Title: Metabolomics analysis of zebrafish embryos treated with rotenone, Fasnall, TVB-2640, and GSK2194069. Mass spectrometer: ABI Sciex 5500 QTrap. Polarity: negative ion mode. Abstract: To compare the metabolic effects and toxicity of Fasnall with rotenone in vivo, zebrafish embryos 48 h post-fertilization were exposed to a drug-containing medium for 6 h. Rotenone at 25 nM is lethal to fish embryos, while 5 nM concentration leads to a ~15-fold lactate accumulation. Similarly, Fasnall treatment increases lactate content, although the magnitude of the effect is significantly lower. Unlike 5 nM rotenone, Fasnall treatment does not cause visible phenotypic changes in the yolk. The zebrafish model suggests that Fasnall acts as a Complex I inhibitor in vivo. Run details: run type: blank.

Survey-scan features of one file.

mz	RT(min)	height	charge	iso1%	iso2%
227.202	0.72	2.3e3	-	-	-
227.202	1.34	4.4e3	-	-	-
255.230	1.36	3.4e4	-	-	-
253.217	1.39	1.2e4	-	-	-
143.108	1.47	1.8e5	-	-	-
269.249	1.58	2.4e3	-	-	-
78.960	1.73	1.8e2	-	-	-
44.998	2.83	3.1e6	-	-	-
73.030	2.83	1.5e5	-	-	-
88.052	2.87	2.7e4	-	-	-
87.009	2.90	9.7e4	-	-	-
71.014	2.90	7.7e2	-	-	-
147.045	3.65	4.1e2	-	-	-
147.045	4.00	6.1e2	-	-	-
78.960	4.15	2.6e2	-	-	-
78.960	4.51	4.4e2	-	-	-
78.960	5.35	2.6e2	-	-	-
78.960	5.51	4.7e2	-	-	-
128.035	5.85	2.5e2	-	-	-
78.960	5.85	2.4e2	-	-	-
102.056	6.02	5.1e3	-	-	-
78.960	6.05	3.6e2	-	-	-
120.012	6.11	4.9e4	-	-	-
99.009	6.14	4.7e3	-	-	-
78.960	6.33	3.5e2	-	-	-
78.960	6.51	4.2e2	-	-	-
78.960	6.68	2.6e2	-	-	-
74.007	6.74	1.3e3	-	-	-
88.040	6.77	3.3e3	-	-	-
128.035	6.77	2.5e2	-	-	-
120.012	6.86	1.1e4	-	-	-
115.004	6.96	1.5e4	-	-	-
71.014	6.96	5.7e3	-	-	-
73.033	7.05	7.5e3	-	-	-
120.012	7.44	2.4e4	-	-	-
71.014	7.47	4.8e3	-	-	-
120.012	7.63	4.8e4	-	-	-
120.012	7.69	1.1e4	-	-	-
87.009	9.22	2.0e3	-	-	-
